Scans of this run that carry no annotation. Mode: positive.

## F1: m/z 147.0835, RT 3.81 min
"m/z","int (%)"
"94.7354","3"
"100.0379","20"
"119.0901","84"
"147.0828","100"

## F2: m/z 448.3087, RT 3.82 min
"m/z","int (%)"
"96.0911","20"
"107.0702","36"
"147.0917","28"
"220.1703","77"
"233.8957","21"
"325.2124","88"
"326.2072","23"
"327.2180","21"
"369.2432","43"
"370.2518","27"
"431.0852","21"
"431.2735","100"
"432.2723","34"
"433.2941","25"

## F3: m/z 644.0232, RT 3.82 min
"m/z","int (%)"
"106.0512","58"
"123.1174","72"
"243.0072","84"
"345.8913","72"
"373.1825","78"
"376.2232","58"
"382.8303","70"
"408.7947","70"
"413.9238","48"
"423.1502","50"
"545.0929","59"
"624.4849","50"
"641.2688","100"
"641.8832","57"

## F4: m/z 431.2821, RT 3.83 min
"m/z","int (%)"
"107.0708","45"
"108.0797","5"
"135.1173","5"
"160.0508","13"
"161.0489","6"
"220.1700","27"
"221.1723","6"
"301.1631","4"
"325.2145","100"
"326.2181","21"
"359.1563","5"
"369.2416","48"
"370.2438","11"
"431.2757","55"

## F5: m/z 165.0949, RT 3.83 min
"m/z","int (%)"
"105.0682","17"
"105.1005","10"
"106.0692","11"
"121.1023","72"
"121.1629","7"
"147.0762","10"
"165.0923","100"

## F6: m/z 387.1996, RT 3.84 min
"m/z","int (%)"
"130.0575","12"
"132.1003","8"
"137.1348","15"
"148.0874","7"
"216.0340","20"
"220.1700","12"
"235.0369","11"
"251.0701","100"
"252.0761","8"
"307.2155","10"
"325.2118","21"
"325.2397","12"
"326.2106","16"
"341.0526","6"

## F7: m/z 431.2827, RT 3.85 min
"m/z","int (%)"
"107.0725","17"
"159.0439","10"
"177.1690","10"
"189.1348","11"
"220.1685","36"
"223.1052","10"
"295.0833","12"
"297.0955","9"
"325.2148","100"
"326.2184","25"
"327.2140","11"
"369.2335","22"
"421.5016","11"
"429.1982","10"

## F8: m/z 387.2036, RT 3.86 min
"m/z","int (%)"
"106.0477","27"
"116.0218","22"
"191.0601","19"
"220.1669","19"
"229.1091","26"
"234.0819","14"
"247.0513","25"
"251.0682","100"
"267.0486","18"
"281.1036","19"
"294.9267","29"
"326.2274","12"
"334.9506","32"
"353.2129","24"

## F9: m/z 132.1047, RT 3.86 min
"m/z","int (%)"
"86.1001","58"
"100.0125","29"
"112.0286","25"
"113.9649","16"
"132.1045","100"

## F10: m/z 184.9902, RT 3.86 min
"m/z","int (%)"
"114.9579","100"
"129.0698","45"
"132.9697","31"
"141.0574","36"
"143.9640","47"
"147.0789","31"
"148.9699","35"
"149.1312","31"
"155.9950","37"
"161.9704","42"
"163.1097","39"
"171.1179","63"
"171.9804","41"
"172.1172","36"

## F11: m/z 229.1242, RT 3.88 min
"m/z","int (%)"
"135.0767","12"
"163.9637","14"
"165.1284","12"
"165.1557","2"
"181.9770","9"
"229.1207","100"

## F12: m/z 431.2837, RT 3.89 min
"m/z","int (%)"
"107.0813","25"
"140.0706","36"
"160.0421","45"
"179.0779","20"
"180.0421","17"
"217.0666","20"
"220.1707","40"
"229.1403","20"
"289.0392","19"
"325.2112","100"
"412.1461","19"
"413.2510","19"
"414.2603","27"
"414.3106","22"

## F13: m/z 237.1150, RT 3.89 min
"m/z","int (%)"
"184.8866","27"
"217.9991","14"
"221.1687","36"
"237.1142","100"

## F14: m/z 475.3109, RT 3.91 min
"m/z","int (%)"
"107.0720","39"
"123.0849","11"
"133.0621","15"
"145.1759","8"
"151.0968","9"
"257.0697","11"
"298.9711","9"
"307.2099","8"
"369.2391","100"
"370.2358","31"
"413.2675","16"
"413.3022","14"
"419.3947","12"
"459.1795","8"

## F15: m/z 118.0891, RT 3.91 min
"m/z","int (%)"
"100.5103","25"
"114.9529","15"
"118.0895","100"

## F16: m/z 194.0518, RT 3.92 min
"m/z","int (%)"
"105.0012","100"
"105.0257","17"
"158.8947","4"
"176.0390","16"
"177.0219","98"
"178.0273","29"

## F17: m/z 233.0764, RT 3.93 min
"m/z","int (%)"
"150.9710","27"
"201.0505","100"
"208.8872","19"
"213.9379","32"
"215.1274","28"
"217.1037","74"
"219.0590","53"

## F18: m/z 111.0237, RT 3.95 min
"m/z","int (%)"
"89.5034","4"
"90.5095","51"
"98.5121","70"
"99.5125","69"
"99.5325","25"
"99.6867","5"
"100.5128","36"
"108.5159","100"
"109.5170","27"

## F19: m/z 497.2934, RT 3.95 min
"m/z","int (%)"
"220.0432","75"
"243.9907","100"
"269.1472","72"
"294.2190","89"
"341.7412","45"
"345.7610","45"
"366.2396","82"
"366.7900","71"
"393.0199","91"
"399.7338","74"
"455.9453","67"
"462.2736","89"
"479.8478","41"

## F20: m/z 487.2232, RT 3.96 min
"m/z","int (%)"
"158.9757","100"
"159.8987","55"
"283.1197","53"
"309.8140","60"
"332.3255","16"
"339.0378","19"
"386.7978","36"
"399.1623","59"
"433.0136","95"
"442.7455","34"
"445.9900","45"
"453.8872","96"
"472.2050","27"
"485.3157","52"

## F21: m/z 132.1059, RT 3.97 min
"m/z","int (%)"
"86.1011","66"
"87.1023","29"
"100.0124","22"
"116.9749","28"
"117.9657","12"
"118.9594","4"
"132.1036","100"

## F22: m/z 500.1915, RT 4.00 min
"m/z","int (%)"
"120.0810","29"
"160.0423","39"
"166.0933","100"
"167.1017","29"
"190.8753","22"
"223.1071","45"
"253.8303","18"
"271.0779","20"
"361.7902","29"
"412.7638","20"
"430.9197","21"
"474.7312","22"
"497.2830","31"
"498.2860","17"

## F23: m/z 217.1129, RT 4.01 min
"m/z","int (%)"
"198.9780","100"
"199.0208","76"

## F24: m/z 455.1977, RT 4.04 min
"m/z","int (%)"
"118.0863","50"
"140.8944","76"
"183.1532","100"
"185.0793","43"
"262.1511","74"
"277.1552","41"
"295.2046","46"
"298.1330","36"
"407.3460","79"
"413.0276","45"
"417.2913","39"
"419.8463","37"
"445.2693","33"
"452.2377","36"

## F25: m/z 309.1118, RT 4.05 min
"m/z","int (%)"
"107.0521","10"
"111.8949","14"
"115.0754","13"
"167.0858","10"
"181.0545","14"
"185.0473","14"
"203.0630","100"
"204.0697","36"
"204.1090","10"
"218.9782","12"
"285.0238","18"
"290.1351","12"
"291.1674","8"
"292.8308","8"

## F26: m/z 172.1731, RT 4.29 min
"m/z","int (%)"
"106.0139","8"
"153.9385","20"
"154.9347","20"
"155.0696","20"
"172.1719","100"

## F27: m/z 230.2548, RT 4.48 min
"m/z","int (%)"
"113.0597","70"
"174.8975","100"

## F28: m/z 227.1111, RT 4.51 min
"m/z","int (%)"
"160.9872","100"
"182.1345","73"

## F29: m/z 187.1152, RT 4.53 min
"m/z","int (%)"
"94.9014","8"
"105.0354","56"
"106.0401","7"
"127.0581","10"
"134.9685","9"
"135.9692","9"
"145.0661","10"
"150.1340","9"
"159.1229","7"
"163.9647","7"
"167.0832","5"
"169.1015","7"
"187.1155","100"

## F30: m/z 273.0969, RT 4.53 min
"m/z","int (%)"
"134.8722","57"
"158.1080","54"
"199.8474","38"
"217.0153","80"
"241.0827","59"
"242.0909","100"
"246.2150","42"
"255.0863","80"
"255.1612","38"
"267.0063","47"
"270.9394","44"

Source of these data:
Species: Homo sapiens
Mass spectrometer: maXis
Preparation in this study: Extraction followed a lab SOP for saliva extraction; LC-MS/MS on a maXis instrument.
Study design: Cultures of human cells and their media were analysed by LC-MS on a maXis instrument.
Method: maXis
Material: cell culture
Title: Human cell cultures
